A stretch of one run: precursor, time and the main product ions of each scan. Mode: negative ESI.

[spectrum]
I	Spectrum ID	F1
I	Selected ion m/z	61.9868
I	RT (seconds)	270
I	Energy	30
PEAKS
61.987[1.00]

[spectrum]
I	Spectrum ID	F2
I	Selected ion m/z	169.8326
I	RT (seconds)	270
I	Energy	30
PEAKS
132.866[0.36]
134.864[1.00]
169.833[0.28]

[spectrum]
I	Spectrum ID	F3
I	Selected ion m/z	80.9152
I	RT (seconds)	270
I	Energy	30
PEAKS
80.915[1.00]

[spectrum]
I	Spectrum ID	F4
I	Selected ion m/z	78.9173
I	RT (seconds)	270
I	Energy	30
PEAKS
78.917[1.00]

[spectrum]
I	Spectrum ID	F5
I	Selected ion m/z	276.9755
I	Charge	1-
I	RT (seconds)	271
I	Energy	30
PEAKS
80.915[0.21]
180.027[0.08]
195.051[1.00]
199.775[0.02]

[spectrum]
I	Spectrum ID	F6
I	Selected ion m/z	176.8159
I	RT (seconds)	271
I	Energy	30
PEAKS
63.640[0.01]
78.917[0.12]
84.804[0.01]
89.901[0.01]
90.142[0.01]
123.336[0.02]
176.816[1.00]

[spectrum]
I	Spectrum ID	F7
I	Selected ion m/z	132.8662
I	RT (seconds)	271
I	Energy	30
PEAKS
71.564[0.17]
76.819[0.14]
87.284[0.12]
91.607[0.12]
92.019[0.12]
132.866[1.00]

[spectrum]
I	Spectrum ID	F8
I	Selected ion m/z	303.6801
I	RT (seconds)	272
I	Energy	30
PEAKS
222.764[1.00]
224.762[0.73]
303.680[0.19]

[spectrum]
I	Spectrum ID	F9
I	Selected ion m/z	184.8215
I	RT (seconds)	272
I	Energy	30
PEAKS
80.915[0.84]
184.821[1.00]

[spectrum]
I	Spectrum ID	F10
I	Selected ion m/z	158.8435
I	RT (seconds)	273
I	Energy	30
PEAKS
78.917[1.00]
158.843[0.19]

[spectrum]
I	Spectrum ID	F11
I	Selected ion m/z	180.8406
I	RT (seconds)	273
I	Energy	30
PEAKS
78.917[0.59]
80.915[0.04]
99.924[0.09]
135.043[0.01]
163.039[0.05]
180.841[1.00]

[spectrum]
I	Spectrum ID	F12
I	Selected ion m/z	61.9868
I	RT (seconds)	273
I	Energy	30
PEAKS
60.015[0.01]
61.987[1.00]

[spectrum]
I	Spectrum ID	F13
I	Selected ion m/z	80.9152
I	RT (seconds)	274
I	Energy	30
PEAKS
80.915[1.00]

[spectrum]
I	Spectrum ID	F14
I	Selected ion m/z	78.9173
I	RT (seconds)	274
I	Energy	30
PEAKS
78.917[1.00]

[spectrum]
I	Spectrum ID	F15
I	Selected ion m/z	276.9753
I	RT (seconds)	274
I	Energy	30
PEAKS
80.915[0.37]
109.046[0.06]
177.868[0.05]
195.051[1.00]

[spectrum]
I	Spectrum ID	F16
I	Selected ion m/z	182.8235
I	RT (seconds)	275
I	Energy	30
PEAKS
78.917[0.40]
80.915[0.45]
182.823[1.00]

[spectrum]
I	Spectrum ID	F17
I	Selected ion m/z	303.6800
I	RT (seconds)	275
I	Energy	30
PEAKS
222.764[1.00]
224.762[0.76]
303.680[0.20]

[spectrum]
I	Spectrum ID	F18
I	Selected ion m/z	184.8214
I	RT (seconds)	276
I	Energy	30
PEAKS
80.915[0.84]
184.821[1.00]

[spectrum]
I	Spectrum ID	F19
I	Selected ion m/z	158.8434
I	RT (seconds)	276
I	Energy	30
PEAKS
78.917[1.00]
158.844[0.18]

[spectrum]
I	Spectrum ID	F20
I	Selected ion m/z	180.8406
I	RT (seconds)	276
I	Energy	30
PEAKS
78.917[0.73]
80.915[0.05]
99.924[0.10]
135.043[0.02]
163.038[0.04]
180.841[1.00]

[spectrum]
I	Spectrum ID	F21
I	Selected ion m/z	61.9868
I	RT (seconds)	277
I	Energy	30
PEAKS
61.987[1.00]

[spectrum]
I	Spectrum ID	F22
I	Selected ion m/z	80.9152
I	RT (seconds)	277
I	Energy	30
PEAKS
80.915[1.00]

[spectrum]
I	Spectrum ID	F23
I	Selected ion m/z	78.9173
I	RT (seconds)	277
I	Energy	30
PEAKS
78.917[1.00]

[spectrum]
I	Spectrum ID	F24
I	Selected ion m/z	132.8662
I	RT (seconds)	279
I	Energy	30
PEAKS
53.116[0.02]
132.866[1.00]

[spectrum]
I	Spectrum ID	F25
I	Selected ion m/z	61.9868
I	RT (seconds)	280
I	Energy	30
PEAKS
61.987[1.00]

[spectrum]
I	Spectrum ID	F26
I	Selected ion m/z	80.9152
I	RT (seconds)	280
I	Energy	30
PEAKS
80.915[1.00]

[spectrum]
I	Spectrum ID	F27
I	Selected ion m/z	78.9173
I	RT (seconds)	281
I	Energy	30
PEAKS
78.917[1.00]

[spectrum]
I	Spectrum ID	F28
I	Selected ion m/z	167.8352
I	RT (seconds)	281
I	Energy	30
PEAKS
132.866[1.00]
167.835[0.18]

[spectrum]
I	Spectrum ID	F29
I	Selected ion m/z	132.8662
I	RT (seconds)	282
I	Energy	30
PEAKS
105.046[0.01]
132.866[1.00]

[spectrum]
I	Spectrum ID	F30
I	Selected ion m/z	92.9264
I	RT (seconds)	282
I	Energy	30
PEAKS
65.013[0.21]
92.926[1.00]

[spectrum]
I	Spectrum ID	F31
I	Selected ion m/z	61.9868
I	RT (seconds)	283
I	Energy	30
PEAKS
61.987[1.00]

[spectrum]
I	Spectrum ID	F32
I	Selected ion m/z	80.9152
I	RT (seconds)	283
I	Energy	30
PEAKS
80.594[0.01]
80.915[1.00]

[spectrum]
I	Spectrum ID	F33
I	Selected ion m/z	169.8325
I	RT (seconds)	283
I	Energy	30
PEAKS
132.866[0.32]
134.864[1.00]
169.832[0.28]

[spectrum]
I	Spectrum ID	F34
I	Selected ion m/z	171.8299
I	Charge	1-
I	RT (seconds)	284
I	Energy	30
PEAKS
99.924[0.04]
115.919[0.05]
134.864[1.00]
136.861[0.90]
171.830[0.42]

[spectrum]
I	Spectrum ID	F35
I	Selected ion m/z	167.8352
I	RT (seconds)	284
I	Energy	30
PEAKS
132.866[1.00]
167.835[0.17]

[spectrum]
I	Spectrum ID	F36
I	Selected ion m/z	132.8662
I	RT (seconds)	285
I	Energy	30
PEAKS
91.652[0.01]
109.927[0.01]
132.866[1.00]

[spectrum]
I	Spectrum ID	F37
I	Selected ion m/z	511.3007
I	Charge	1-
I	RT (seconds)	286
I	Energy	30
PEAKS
53.987[0.02]
61.987[1.00]
304.215[0.03]
448.309[0.03]
502.983[0.02]

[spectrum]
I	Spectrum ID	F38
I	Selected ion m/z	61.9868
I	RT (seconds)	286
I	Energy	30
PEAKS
61.987[1.00]

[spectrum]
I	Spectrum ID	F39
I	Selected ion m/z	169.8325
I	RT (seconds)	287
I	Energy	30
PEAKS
132.866[0.36]
134.864[1.00]
169.833[0.32]

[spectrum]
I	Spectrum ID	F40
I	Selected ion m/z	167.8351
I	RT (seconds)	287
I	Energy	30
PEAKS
132.866[1.00]
167.835[0.22]

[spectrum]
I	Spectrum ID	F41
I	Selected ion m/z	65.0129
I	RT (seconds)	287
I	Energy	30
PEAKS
50.810[0.01]
56.409[0.01]
65.013[1.00]

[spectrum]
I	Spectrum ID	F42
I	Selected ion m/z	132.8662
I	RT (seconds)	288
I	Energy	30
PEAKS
54.064[0.01]
64.983[0.01]
131.051[0.01]
132.866[1.00]

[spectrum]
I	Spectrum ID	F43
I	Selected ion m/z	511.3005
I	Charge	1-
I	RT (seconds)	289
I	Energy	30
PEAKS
61.987[1.00]
448.304[0.07]

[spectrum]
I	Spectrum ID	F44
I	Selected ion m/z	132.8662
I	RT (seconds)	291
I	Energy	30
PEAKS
132.866[1.00]

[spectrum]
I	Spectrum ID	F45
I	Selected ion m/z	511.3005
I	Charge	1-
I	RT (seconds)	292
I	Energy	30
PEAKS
61.987[1.00]
448.305[0.10]

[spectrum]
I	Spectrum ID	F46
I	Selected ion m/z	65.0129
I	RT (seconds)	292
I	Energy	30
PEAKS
61.471[0.01]
65.013[1.00]

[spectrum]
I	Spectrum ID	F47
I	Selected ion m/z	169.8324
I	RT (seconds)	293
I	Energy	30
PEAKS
132.866[0.32]
134.864[1.00]
169.833[0.27]

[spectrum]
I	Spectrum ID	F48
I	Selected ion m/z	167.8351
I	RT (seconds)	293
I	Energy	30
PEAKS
132.866[1.00]
167.835[0.18]

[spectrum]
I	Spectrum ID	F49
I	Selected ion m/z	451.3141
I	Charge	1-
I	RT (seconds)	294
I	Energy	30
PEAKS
74.023[0.26]
75.026[0.05]
76.027[0.09]
114.880[0.02]
304.218[0.02]
308.852[0.02]
451.314[1.00]

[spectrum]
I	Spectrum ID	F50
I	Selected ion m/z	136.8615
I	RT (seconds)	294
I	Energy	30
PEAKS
81.626[0.02]
100.981[0.02]
104.350[0.02]
136.861[1.00]

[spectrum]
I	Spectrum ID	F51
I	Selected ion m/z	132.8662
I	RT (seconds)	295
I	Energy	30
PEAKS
100.087[0.01]
105.042[0.01]
132.866[1.00]

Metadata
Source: Homo sapiens
Instrument: Thermo Q Exactive Plus Orbitrap
Preparation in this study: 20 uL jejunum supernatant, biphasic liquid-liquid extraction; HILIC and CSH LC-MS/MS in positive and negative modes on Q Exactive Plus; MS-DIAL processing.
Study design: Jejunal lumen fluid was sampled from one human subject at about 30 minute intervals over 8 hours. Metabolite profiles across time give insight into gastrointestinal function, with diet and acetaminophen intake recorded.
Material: jejunum lumen supernatant
Time: time point 19
Method: HILIC, negative mode
Run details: factor: Time point 19
Dataset: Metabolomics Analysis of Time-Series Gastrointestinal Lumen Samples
